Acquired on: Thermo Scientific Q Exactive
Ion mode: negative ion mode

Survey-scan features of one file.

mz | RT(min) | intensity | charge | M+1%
272.883 | 14.55 | 1.0e5 | - | -
384.950 | 14.55 | 9.2e4 | - | -
116.969 | 14.55 | 8.7e4 | - | -
310.935 | 14.55 | 7.2e4 | - | -
254.961 | 14.55 | 5.1e4 | - | -
262.001 | 14.55 | 4.0e4 | - | -
338.998 | 14.55 | 3.8e4 | - | -
278.986 | 14.58 | 3.8e5 | - | -
101.981 | 14.58 | 3.1e5 | - | -
344.958 | 14.58 | 3.0e5 | - | -
232.979 | 14.58 | 2.8e5 | - | -
352.945 | 14.58 | 2.1e5 | - | -
141.041 | 14.58 | 1.7e5 | - | -
77.015 | 14.58 | 1.1e5 | - | -
235.953 | 14.58 | 1.1e5 | - | -
173.957 | 14.58 | 1.1e5 | - | -
256.995 | 14.58 | 8.5e4 | - | -
140.990 | 14.58 | 8.4e4 | - | -
105.955 | 14.58 | 8.3e4 | - | -
82.002 | 14.58 | 8.2e4 | - | -
156.005 | 14.58 | 8.0e4 | - | -
178.983 | 14.58 | 7.4e4 | - | -
322.995 | 14.58 | 7.2e4 | - | -
155.946 | 14.58 | 6.8e4 | - | -
466.953 | 14.58 | 6.8e4 | - | -
548.955 | 14.58 | 6.5e4 | - | -
197.993 | 14.58 | 5.7e4 | - | -
122.024 | 14.58 | 4.4e4 | - | -
129.029 | 14.58 | 3.8e4 | - | -
299.006 | 14.60 | 3.3e5 | - | -
426.960 | 14.60 | 2.3e5 | - | -
258.986 | 14.60 | 1.8e5 | - | -
103.956 | 14.60 | 1.7e5 | - | -
141.034 | 14.60 | 1.5e5 | - | -
283.028 | 14.60 | 1.2e5 | - | -
235.181 | 14.60 | 1.2e5 | - | -
257.015 | 14.60 | 1.1e5 | - | -
136.991 | 14.60 | 1.0e5 | - | -
86.025 | 14.60 | 7.0e4 | - | -
136.052 | 14.60 | 6.8e4 | - | -
